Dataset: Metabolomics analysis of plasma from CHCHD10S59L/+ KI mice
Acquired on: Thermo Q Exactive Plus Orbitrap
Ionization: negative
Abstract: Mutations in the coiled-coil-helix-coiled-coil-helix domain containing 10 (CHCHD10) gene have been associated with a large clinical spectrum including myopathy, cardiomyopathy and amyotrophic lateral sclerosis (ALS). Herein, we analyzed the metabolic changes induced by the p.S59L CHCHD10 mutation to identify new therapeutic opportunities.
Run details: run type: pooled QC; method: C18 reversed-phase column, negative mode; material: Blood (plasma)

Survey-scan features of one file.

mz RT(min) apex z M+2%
482.790 0.02 1.0e6 - -
334.864 0.02 9.2e5 - -
408.789 0.02 8.3e5 - -
554.720 0.02 6.5e5 - -
306.869 0.02 4.5e5 - -
484.790 0.02 2.7e5 - -
280.869 0.02 2.1e5 - -
421.798 0.02 2.0e5 - -
386.842 0.02 3.0e5 - -
104.927 0.05 3.3e5 - -
162.838 0.13 5.6e5 - -
136.871 0.14 1.7e5 - -
164.835 0.15 1.9e5 - -
160.841 0.16 6.0e5 - -
168.835 0.16 3.0e5 - -
134.874 0.16 1.6e5 - -
146.923 0.22 1.7e5 - -
170.832 0.27 4.2e5 - -
290.854 0.28 2.9e5 - -
156.894 0.28 2.3e5 - -
172.829 0.29 2.0e5 - -
173.925 0.32 6.0e5 - -
163.897 0.34 1.8e5 - -
135.894 0.34 1.6e5 - -
156.894 0.36 3.0e5 - -
136.891 0.36 3.9e5 - -
205.839 0.37 2.1e5 - -
306.860 0.38 1.9e5 - -
348.860 0.39 2.8e5 - -
160.892 0.40 3.4e5 - -
145.923 0.40 2.8e5 - -
100.925 0.41 2.4e5 - -
199.850 0.42 1.9e5 - -
159.893 0.42 3.1e5 - -
257.857 0.42 2.8e5 - -
117.918 0.43 4.9e5 - -
356.831 0.44 3.0e5 - -
117.924 0.44 1.6e5 - -
68.994 0.46 6.4e5 - -
189.850 0.46 4.5e5 - -
224.861 0.46 1.8e5 - -
179.936 0.46 6.2e5 - -
305.968 0.46 1.6e5 - -
315.864 0.49 2.0e5 - -
161.893 0.49 1.9e5 - -
162.893 0.50 4.9e5 - -
92.928 0.50 3.3e5 - -
158.892 0.50 1.9e5 - -
259.856 0.51 4.6e5 - -
420.842 0.51 1.9e5 - -
87.924 0.51 2.6e5 - -
233.931 0.52 7.2e5 - -
342.825 0.52 3.3e5 - -
118.932 0.53 4.4e5 - -
469.781 0.53 2.3e5 - -
329.839 0.53 1.9e5 - -
203.845 0.53 1.9e5 - -
309.857 0.54 1.0e6 - -
376.784 0.54 1.9e5 - -
311.834 0.54 2.6e5 - -
117.924 0.54 1.8e5 - -
233.856 0.54 3.8e5 - -
218.853 0.54 3.1e5 - -
233.947 0.54 2.8e5 - -
100.925 0.54 2.4e5 - -
163.941 0.55 6.4e5 - -
101.023 0.55 3.0e5 - -
191.846 0.55 1.7e5 - -
285.909 0.55 3.2e5 - -
324.859 0.56 6.1e5 - -
353.856 0.56 3.0e5 - -
116.941 0.56 2.0e5 - -
257.914 0.56 2.6e5 - -
381.787 0.56 2.5e5 - -
216.853 0.57 4.9e5 - -
164.895 0.57 2.3e5 - -
311.852 0.57 3.9e5 - -
251.822 0.57 2.5e5 - -
200.858 0.57 2.0e5 - -
378.779 0.58 1.0e6 - -
239.903 0.58 8.2e5 - -
262.851 0.58 5.1e5 - -
117.918 0.58 4.9e5 - -
173.870 0.58 1.8e5 - -
209.935 0.59 1.6e5 - -
241.883 0.59 2.1e5 - -
217.861 0.60 4.0e5 1 -
287.776 0.60 3.1e5 - -
159.893 0.60 3.0e5 - -
350.859 0.60 5.0e5 - -
236.930 0.60 4.2e5 - -
146.923 0.60 3.3e5 - -
100.932 0.60 2.0e5 - -
161.925 0.60 2.0e5 - -
105.935 0.60 1.8e5 - -
187.850 0.60 1.7e5 - -
278.854 0.61 7.1e5 1 -
205.935 0.61 5.3e5 - -
500.785 0.61 3.4e5 - -
237.930 0.61 2.1e5 - -
